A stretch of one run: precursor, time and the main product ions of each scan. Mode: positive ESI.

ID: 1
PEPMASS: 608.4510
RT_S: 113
m/z,Relative
226.952,1000
270.985,336
310.295,389
311.291,275
339.119,283
351.252,412
351.266,359
404.918,275
424.897,344
437.207,649
462.917,275
485.938,267
491.860,321
506.861,290
590.462,366
591.462,313
592.542,359
606.520,336

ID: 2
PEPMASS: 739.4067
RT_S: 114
m/z,Relative
226.940,94
226.951,273
259.240,159
276.271,1000
286.271,186
294.278,114
375.307,121
395.329,93
427.318,128
461.213,100
462.211,94
544.501,192
562.526,652
602.516,127
724.573,734
724.630,111
725.542,101
725.574,248

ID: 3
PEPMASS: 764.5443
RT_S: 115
m/z,Relative
200.957,307
218.920,238
226.951,1000
267.926,254
364.857,243
463.294,259
496.317,233
576.521,233
584.490,344
616.779,317
717.447,275
745.510,238
761.507,428
761.523,365
762.505,884

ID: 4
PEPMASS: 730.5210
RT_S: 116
m/z,Relative
198.959,360
219.070,206
226.947,1000
237.927,206
264.272,264
276.272,688
284.954,264
288.923,196
294.940,264
317.062,201
424.871,275
449.298,788
450.309,212
461.201,365
629.403,206
705.352,238
710.559,254
728.468,418

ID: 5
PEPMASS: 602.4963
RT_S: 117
m/z,Relative
200.951,603
207.024,270
226.949,1000
226.972,302
242.927,500
274.930,270
288.921,334
301.219,278
308.880,444
322.278,294
328.939,278
342.734,286
398.834,413
428.812,286
430.907,373
455.863,270
599.489,381
600.547,413

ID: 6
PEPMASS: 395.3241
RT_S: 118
m/z,Relative
195.124,1000
197.132,352
198.134,211
211.150,222
213.164,265
231.173,240
251.179,159
252.181,208
253.194,848
269.188,345
270.196,182
271.200,166
293.235,294
307.243,148
311.234,231
335.274,166
377.321,469
378.327,200

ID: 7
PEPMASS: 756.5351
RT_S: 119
m/z,Relative
220.942,207
226.952,1000
278.909,174
280.899,211
288.924,211
375.853,169
429.329,376
461.208,326
520.332,174
520.358,211
575.508,620
575.526,393
575.541,372
646.829,174
704.528,219
753.545,401
753.561,409
754.569,326

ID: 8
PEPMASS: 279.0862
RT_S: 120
m/z,Relative
197.009,110
197.050,118
200.005,107
201.047,1000
202.044,221
202.119,99
203.001,169
205.012,143
219.060,801
220.063,99
222.087,103
235.165,110
238.054,191
245.927,99
260.168,103
264.196,107
277.137,110
277.165,99

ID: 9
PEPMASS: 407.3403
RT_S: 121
m/z,Relative
195.124,1000
195.140,427
200.948,207
202.091,200
208.212,220
228.039,193
250.177,193
256.929,200
259.931,227
288.929,227
292.233,200
296.962,193
300.916,193
321.859,193
335.902,193
336.278,200
357.792,193
361.024,233

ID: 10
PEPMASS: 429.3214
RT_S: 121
m/z,Relative
226.952,1000
226.973,148
257.260,88
270.865,145
288.924,91
294.884,148
313.903,91
313.960,85
316.868,137
325.218,97
325.884,97
331.925,276
333.983,97
335.950,94
360.859,94
364.928,148
369.270,134
387.967,137

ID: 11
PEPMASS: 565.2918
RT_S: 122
m/z,Relative
216.970,60
226.953,209
248.930,48
288.911,79
294.936,69
309.283,70
362.925,69
371.173,48
378.988,62
391.287,58
406.200,47
429.330,1000
430.330,327
504.899,53
530.490,112
548.512,287
549.525,53
563.428,66

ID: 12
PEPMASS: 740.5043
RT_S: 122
m/z,Relative
245.228,29
263.238,91
264.242,20
306.278,93
337.272,52
423.285,33
599.504,1000
599.564,43
599.597,26
600.509,373
601.513,82

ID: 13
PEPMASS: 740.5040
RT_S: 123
m/z,Relative
245.227,30
263.237,122
264.240,22
306.280,88
307.282,25
337.275,98
338.280,22
599.504,1000
599.581,27
600.509,470
601.511,109

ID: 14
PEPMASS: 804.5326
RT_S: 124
m/z,Relative
263.237,105
443.255,30
465.239,158
466.239,39
502.327,60
599.504,574
599.559,40
600.508,287
601.507,52
621.487,1000
621.562,29
622.491,465
622.533,33
623.500,72
745.483,237
746.479,97
747.483,35
747.499,30

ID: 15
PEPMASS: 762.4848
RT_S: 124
m/z,Relative
263.236,192
359.258,45
439.225,194
457.240,123
575.511,78
599.507,1000
599.565,54
600.509,468
601.504,69
601.525,59
621.486,983
621.526,90
621.556,56
622.491,438
623.496,69
719.455,175
724.490,49
759.496,47

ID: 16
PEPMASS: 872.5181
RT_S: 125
m/z,Relative
465.235,77
502.326,39
524.311,32
599.506,351
600.513,124
621.487,966
622.488,393
623.494,86
745.480,613
745.539,52
745.545,58
746.481,318
747.479,81
784.484,35
785.495,36
804.554,1000
805.554,512
806.560,131

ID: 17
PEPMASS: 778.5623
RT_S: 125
m/z,Relative
337.274,227
502.326,1000
520.343,869
521.348,210
599.504,444

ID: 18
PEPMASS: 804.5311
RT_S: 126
m/z,Relative
263.238,143
439.218,35
465.237,195
466.239,45
502.327,59
599.506,669
599.553,53
599.577,33
600.507,287
601.513,53
621.486,1000
621.542,56
621.550,62
622.491,492
623.493,113
745.476,350
746.486,145
747.483,41

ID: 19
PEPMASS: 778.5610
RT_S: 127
m/z,Relative
337.282,206
443.255,180
502.331,1000
520.341,974
599.506,511

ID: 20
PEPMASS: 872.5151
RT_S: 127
m/z,Relative
263.240,48
465.241,60
599.503,318
599.567,33
600.508,164
621.487,1000
621.555,30
622.489,381
623.485,64
745.478,683
745.597,35
746.483,284
747.486,39
804.552,918
804.625,57
805.555,542
805.654,29
806.556,106

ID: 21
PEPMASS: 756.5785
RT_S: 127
m/z,Relative
247.244,38
259.242,125
276.269,1000
277.272,238
294.281,113
300.291,156
301.292,43
396.349,71
558.523,170
559.526,48
560.536,47
576.535,455
577.542,219
594.548,50
599.504,38
738.588,649
739.591,360
740.594,96

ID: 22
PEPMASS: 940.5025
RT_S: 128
m/z,Relative
599.507,138
600.503,119
621.485,487
622.490,270
623.492,94
745.479,478
746.484,222
778.587,230
779.585,139
783.572,76
804.552,1000
804.595,91
805.563,471
806.543,104
806.550,132
806.567,134
872.556,88
873.525,68

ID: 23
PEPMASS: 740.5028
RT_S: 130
m/z,Relative
225.126,66
226.949,34
245.224,73
263.236,130
264.260,41
306.278,72
337.269,115
337.280,100
407.291,40
487.855,41
599.507,1000
599.565,37
600.512,435
601.511,46
601.522,53
677.792,34
738.580,71
738.615,50

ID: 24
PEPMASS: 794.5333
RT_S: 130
m/z,Relative
220.933,240
226.952,572
288.919,258
399.904,223
439.214,223
439.220,301
461.206,240
506.939,275
599.508,227
600.513,245
621.483,895
745.482,371
746.487,332
778.579,480
782.573,1000
784.584,249
792.539,240
792.571,393

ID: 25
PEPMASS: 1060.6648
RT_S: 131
m/z,Relative
226.950,113
282.277,60
282.291,31
300.290,73
621.486,58
638.606,1000
638.723,32
639.611,512
640.626,75
745.473,47
778.591,29
804.551,127
804.605,30
805.535,35
805.567,43
898.639,214
898.676,81
899.649,115

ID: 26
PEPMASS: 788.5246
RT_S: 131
m/z,Relative
226.950,162
267.270,72
337.274,125
341.305,71
350.273,54
466.807,43
603.534,729
604.540,314
604.575,56
605.540,85
622.489,44
784.576,262
784.616,64
784.628,57
785.577,1000
785.720,51
786.488,52
786.578,354

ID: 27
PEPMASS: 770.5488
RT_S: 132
m/z,Relative
226.953,1000
256.963,113
263.237,211
302.918,106
529.883,126
599.502,590
599.542,106
600.496,204
600.521,233
621.478,118
623.487,106
634.778,102
641.779,93
766.559,126
767.563,370
767.589,617
768.557,545
768.584,410

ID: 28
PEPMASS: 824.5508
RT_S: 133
m/z,Relative
216.919,166
226.950,1000
232.898,170
242.934,152
262.923,285
262.971,152
288.907,227
294.931,217
430.909,155
492.879,148
604.824,177
621.486,155
714.779,224
766.564,141
769.639,155
777.692,137
821.528,311
822.548,260

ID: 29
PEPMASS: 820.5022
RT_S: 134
m/z,Relative
226.955,1000
226.976,183
227.949,190
264.240,163
303.986,122
371.170,159
405.913,166
465.240,136
508.092,139
622.872,139
628.777,146
629.276,125
645.601,142
690.973,122
735.887,173
817.549,139
818.094,136
818.839,125

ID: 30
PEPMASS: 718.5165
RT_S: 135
m/z,Relative
226.951,78
263.233,44
263.246,50
341.306,60
342.310,21
421.269,66
422.278,26
575.506,100
576.510,36
603.535,1000
603.600,41
603.618,29
604.537,447
604.610,40
605.543,140
716.532,34

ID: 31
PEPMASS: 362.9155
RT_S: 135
m/z,Relative
194.869,275
197.085,358
219.907,275
224.977,275
226.949,1000
233.172,321
244.900,257
251.858,284
263.169,257
264.903,266
273.105,257
276.967,275
296.915,293
305.940,266
311.926,293
316.787,312
323.961,651
360.356,330

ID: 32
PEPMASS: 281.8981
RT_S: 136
m/z,Relative
195.147,87
196.958,93
197.130,90
197.879,131
201.049,237
205.018,93
213.080,112
219.063,83
220.057,99
228.951,103
238.053,103
249.089,103
250.176,250
250.194,183
251.182,160
279.089,346
280.097,1000
280.173,96

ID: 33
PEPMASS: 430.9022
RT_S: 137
m/z,Relative
207.173,112
217.198,98
226.951,1000
226.975,153
238.896,169
252.901,115
286.929,105
288.911,105
292.914,115
295.928,115
332.933,139
342.332,119
348.132,122
351.898,105
359.952,115
385.307,393
410.310,108
415.250,159

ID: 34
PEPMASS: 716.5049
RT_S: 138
m/z,Relative
239.236,42
263.239,52
282.279,39
306.277,66
313.277,27
337.278,37
421.274,21
575.505,1000
575.586,27
576.510,431
577.513,88
603.537,390
603.588,27
604.543,121
604.569,26

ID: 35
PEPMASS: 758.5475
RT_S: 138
m/z,Relative
226.023,366
226.950,472
301.214,594
325.211,464
363.322,286
385.308,230
415.217,378
439.221,1000
440.224,378
461.195,283
480.243,281
481.245,258
496.344,492
504.238,744
504.254,561
575.504,242
717.450,281
756.552,378

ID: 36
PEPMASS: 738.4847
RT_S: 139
m/z,Relative
226.951,148
239.239,92
263.237,122
337.273,95
415.219,135
439.233,118
477.234,62
575.505,1000
575.550,82
576.511,327
576.533,140
577.511,90
597.491,411
598.487,307
599.482,98
599.501,155
695.454,113
695.486,82

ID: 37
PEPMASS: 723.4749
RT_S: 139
m/z,Relative
226.952,1000
246.237,265
263.234,286
301.211,265
339.226,296
377.318,307
385.305,360
385.325,243
426.308,296
439.213,249
467.901,254
533.296,275
603.540,307
604.532,513
605.553,566
625.510,444
662.675,249
721.527,592

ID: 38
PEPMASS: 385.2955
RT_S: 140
m/z,Relative
197.194,271
205.153,288
215.127,305
240.942,305
246.235,1000
263.237,322
264.151,254
264.242,873
276.974,297
286.932,322
301.958,263
321.312,475
338.345,381
340.861,271
350.306,263
368.386,432
369.317,254
383.279,322

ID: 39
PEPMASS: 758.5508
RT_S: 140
m/z,Relative
439.215,1000
496.334,780
497.346,513
498.382,595
504.252,789

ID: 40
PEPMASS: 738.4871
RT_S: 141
m/z,Relative
226.949,254
239.240,190
331.927,81
337.267,85
415.221,239
439.220,112
459.328,83
476.292,80
575.504,1000
576.510,472
576.551,104
597.483,737
598.494,322
598.521,88
599.505,220
600.514,185
637.755,89
695.471,160

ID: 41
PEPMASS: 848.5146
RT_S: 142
m/z,Relative
226.952,236
288.926,92
465.232,88
575.504,559
576.504,158
597.489,983
597.527,75
598.493,250
599.496,145
721.477,448
721.491,407
721.527,88
722.464,149
722.494,237
760.486,271
761.492,128
780.551,1000
781.561,526

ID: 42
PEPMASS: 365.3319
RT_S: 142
m/z,Relative
204.871,182
214.890,166
218.877,160
226.947,155
236.899,160
243.883,171
243.969,182
245.224,1000
263.235,906
267.145,155
281.246,309
285.014,166
296.967,177
306.066,166
308.833,188
321.963,182
323.960,155
347.304,188

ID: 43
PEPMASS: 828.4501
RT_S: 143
m/z,Relative
226.952,565
242.931,151
288.924,82
300.953,84
430.915,77
440.891,87
466.875,87
502.320,80
504.242,80
560.499,78
575.498,98
760.487,1000
760.531,94
760.539,98
760.577,102
761.476,456
761.505,130
762.482,121

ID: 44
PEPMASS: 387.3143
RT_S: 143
m/z,Relative
209.099,542
211.209,491
228.146,525
229.099,475
229.199,491
248.941,864
251.190,542
252.902,915
252.923,576
253.910,763
260.255,491
260.937,678
266.120,559
283.723,509
288.914,881
292.919,525
331.877,559
371.238,1000

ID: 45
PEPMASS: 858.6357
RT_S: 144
m/z,Relative
216.925,75
226.946,231
226.958,263
256.958,70
267.927,75
284.951,78
284.956,109
498.971,65
504.251,78
575.504,72
780.577,68
781.541,97
781.549,65
806.560,100
840.651,1000
841.656,495
856.652,85
856.682,66

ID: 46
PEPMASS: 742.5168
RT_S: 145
m/z,Relative
226.950,212
263.236,79
265.242,65
265.258,73
279.228,64
306.276,59
308.295,54
337.274,103
570.848,52
575.509,246
576.509,161
599.502,119
601.520,1000
601.557,148
601.627,91
602.523,607
603.531,102
739.503,59

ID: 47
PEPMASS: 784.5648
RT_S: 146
m/z,Relative
226.950,63
294.936,27
502.328,35
502.333,29
504.343,26
520.335,33
522.359,21
599.508,21
781.546,33
781.557,32
781.568,30
782.568,1000
782.622,87
782.663,69

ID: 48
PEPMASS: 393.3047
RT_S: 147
m/z,Relative
195.121,340
196.117,53
197.131,190
198.128,49
198.965,69
199.108,48
209.132,208
211.116,64
211.149,130
224.158,114
225.161,88
227.141,70
253.159,518
254.161,93
267.173,141
267.178,131
268.183,1000
269.188,370

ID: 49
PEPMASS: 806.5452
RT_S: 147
m/z,Relative
226.955,761
262.921,131
284.948,125
439.226,138
465.232,415
467.249,238
599.492,166
601.505,265
601.528,369
602.532,199
602.540,220
621.483,283
622.485,190
623.496,1000
623.527,297
624.511,267
747.487,512
804.546,891

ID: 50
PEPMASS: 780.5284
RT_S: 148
m/z,Relative
212.972,258
226.948,1000
284.956,421
288.915,532
288.923,353
362.931,258
443.246,279
502.341,258
505.340,247
575.481,432
575.506,300
576.512,268
597.487,732
598.477,432
721.473,258
778.549,247
778.576,569
778.599,532

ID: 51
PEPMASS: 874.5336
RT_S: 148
m/z,Relative
226.951,738
331.915,223
621.477,223
621.484,211
623.500,1000
624.494,203
746.484,184
747.483,594
747.505,500
748.487,539
804.550,238
806.555,691
806.569,531
806.660,230
807.586,211
836.443,219
872.553,227
874.542,652

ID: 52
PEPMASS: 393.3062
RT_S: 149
m/z,Relative
195.124,201
197.132,137
199.112,71
207.118,75
209.131,184
210.135,60
211.148,86
215.136,58
224.152,84
235.154,58
239.145,65
251.178,61
253.159,324
254.163,135
267.174,290
268.183,1000
268.211,75
269.185,262

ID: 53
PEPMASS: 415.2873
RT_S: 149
m/z,Relative
195.104,297
226.952,200
249.132,188
271.163,182
273.926,170
288.921,273
297.971,176
301.139,236
310.862,188
313.917,218
320.284,200
378.335,182
384.077,230
387.375,206
413.199,255
413.263,1000
413.293,188
413.330,255

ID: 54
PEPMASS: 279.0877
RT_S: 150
m/z,Relative
199.034,59
199.049,90
201.047,1000
202.047,70
202.997,149
205.016,66
209.079,59
219.057,955
219.181,87
220.060,103
220.093,81
221.927,63
230.111,59
231.017,66
236.037,66
238.055,59
239.045,59
245.147,66

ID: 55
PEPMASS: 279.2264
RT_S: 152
m/z,Relative
196.003,315
196.932,200
198.156,200
200.005,255
201.049,854
201.063,182
202.047,158
202.104,182
202.999,618
209.154,188
218.024,188
219.031,151
219.054,1000
223.091,206
224.101,151
237.915,164
238.047,164
240.966,212

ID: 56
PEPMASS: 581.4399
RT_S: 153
m/z,Relative
221.145,37
226.951,105
242.924,37
267.924,55
280.236,91
281.240,45
301.214,1000
301.237,122
301.250,51
301.267,48
301.285,55
302.222,190
303.228,703
304.235,303
444.886,45
467.843,39
566.555,46
566.568,41

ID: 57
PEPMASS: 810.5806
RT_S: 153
m/z,Relative
226.953,1000
235.100,152
238.099,124
284.958,269
288.914,247
312.994,152
327.191,216
415.297,163
415.365,205
419.327,711
461.191,194
472.195,138
538.857,134
549.380,138
641.807,138
673.808,191
758.084,152
807.561,329

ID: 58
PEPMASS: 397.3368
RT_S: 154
m/z,Relative
199.150,140
201.164,128
213.164,186
217.159,247
217.175,93
227.179,104
229.160,174
253.196,288
255.211,222
271.205,319
273.224,117
295.241,137
309.257,127
313.256,150
337.293,104
363.304,178
379.335,1000
380.340,374

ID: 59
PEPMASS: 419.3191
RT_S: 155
m/z,Relative
215.894,527
236.930,1000
242.845,600
246.129,564
248.920,527
257.101,746
263.164,582
279.228,582
281.904,909
282.919,546
293.181,564
303.927,600
304.966,582
322.971,764
323.985,873
331.930,600
351.019,546
375.898,600

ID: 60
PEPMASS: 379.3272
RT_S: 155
m/z,Relative
195.117,125
197.135,112
199.148,209
200.156,111
201.166,296
211.149,145
213.164,311
225.164,105
227.182,116
239.183,108
253.195,925
254.202,135
255.209,201
295.240,365
295.261,107
309.259,614
310.264,117
377.321,1000
